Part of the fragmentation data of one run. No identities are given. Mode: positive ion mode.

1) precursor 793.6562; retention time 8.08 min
m/z | 793.6544 | 117.0904 | 311.2930 | 115.0781 | 756.7555 | 679.4602 | 323.3059 | 88.0480 | 391.2648 | 313.2798 | 81.0691 | 189.1095 | 165.1465 | 303.1127
intensity | 100 | 7 | 6 | 4 | 2 | 2 | 2 | 2 | 2 | 2 | 2 | 1 | 1 | 1

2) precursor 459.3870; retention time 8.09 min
m/z | 457.3415 | 273.1886 | 457.4258 | 456.4263 | 169.1983 | 291.2071 | 452.2605 | 77.0047 | 289.1562 | 98.9895 | 276.1839 | 311.2921 | 117.0679 | 223.1298
intensity | 100 | 33 | 28 | 18 | 16 | 15 | 14 | 12 | 12 | 11 | 8 | 8 | 8 | 8

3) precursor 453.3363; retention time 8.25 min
m/z | 453.3304 | 187.0363 | 98.9840 | 205.0449 | 451.4134 | 153.1217 | 155.0916 | 352.3550 | 265.1485 | 188.0416 | 87.0456 | 103.0354 | 436.4193 | 386.3997
intensity | 100 | 69 | 16 | 15 | 7 | 6 | 6 | 5 | 5 | 5 | 5 | 4 | 4 | 4

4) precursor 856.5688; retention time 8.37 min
m/z | 856.5722 | 578.2750 | 533.2534 | 535.2693 | 534.2571 | 461.2324 | 447.2161 | 579.2792 | 561.2451 | 460.2198 | 536.2776 | 577.2610 | 462.2316 | 560.2401
intensity | 100 | 57 | 42 | 30 | 22 | 21 | 15 | 15 | 15 | 14 | 13 | 12 | 9 | 8

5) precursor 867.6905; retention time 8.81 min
m/z | 867.6922 | 591.2612 | 592.2646 | 593.2705 | 297.2784 | 311.2936 | 298.2816 | 312.2963 | 533.2512 | 487.2460 | 532.2457 | 863.7419 | 864.7494 | 473.2325
intensity | 100 | 13 | 7 | 5 | 5 | 5 | 4 | 4 | 4 | 3 | 3 | 3 | 3 | 2

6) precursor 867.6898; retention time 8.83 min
m/z | 867.6889 | 591.2591 | 592.2640 | 311.2920 | 487.2492 | 312.2946 | 532.2460 | 589.2449 | 593.2736 | 863.7296 | 297.2752 | 865.5179 | 488.2479 | 298.2824
intensity | 100 | 16 | 7 | 6 | 5 | 4 | 4 | 3 | 3 | 3 | 3 | 3 | 3 | 3

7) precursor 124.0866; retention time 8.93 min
m/z | 124.0885 | 83.0597 | 77.0424
intensity | 100 | 10 | 10

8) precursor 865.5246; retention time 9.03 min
m/z | 589.2438 | 865.5269 | 590.2462 | 485.2321 | 591.2525 | 529.2230 | 442.2154 | 443.2186 | 530.2271 | 486.2346 | 457.2034 | 472.2220 | 471.2170 | 592.2566
intensity | 100 | 57 | 33 | 19 | 16 | 13 | 9 | 9 | 9 | 8 | 8 | 7 | 7 | 5

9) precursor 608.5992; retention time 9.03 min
m/z | 236.2369 | 590.5903 | 250.2536 | 98.9838 | 591.5861 | 264.2683 | 237.2403 | 572.5838 | 224.2392 | 268.3012 | 560.5754 | 254.2505 | 265.2769 | 251.2551
intensity | 100 | 65 | 32 | 24 | 23 | 15 | 14 | 11 | 10 | 8 | 8 | 7 | 6 | 6

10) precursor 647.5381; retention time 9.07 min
m/z | 647.5391 | 347.2203 | 291.1490 | 147.1351 | 235.0799 | 441.3453 | 292.1522 | 311.3291 | 442.3448 | 385.2775 | 132.1101 | 117.0859 | 189.1854 | 236.0798
intensity | 100 | 28 | 23 | 17 | 12 | 7 | 5 | 4 | 4 | 3 | 3 | 3 | 3 | 3

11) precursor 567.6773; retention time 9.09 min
m/z | 265.3180 | 283.3354 | 267.3344 | 285.3487 | 83.1058 | 282.3506 | 97.1237 | 286.3521 | 247.3015 | 81.0901 | 531.6418 | 149.1679 | 109.1274 | 95.1079
intensity | 100 | 30 | 29 | 29 | 19 | 18 | 18 | 16 | 16 | 15 | 15 | 14 | 14 | 13

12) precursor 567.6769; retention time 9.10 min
m/z | 265.3192 | 285.3478 | 83.1072 | 95.1113 | 81.0896 | 267.3344 | 303.3616 | 247.3007 | 310.3877 | 97.1266 | 282.3470 | 266.3214 | 121.1346 | 107.1109
intensity | 100 | 51 | 29 | 28 | 27 | 27 | 24 | 23 | 22 | 20 | 20 | 18 | 18 | 16

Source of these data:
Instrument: maXis
Run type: blank
Title: AMG 500 09202016
Repository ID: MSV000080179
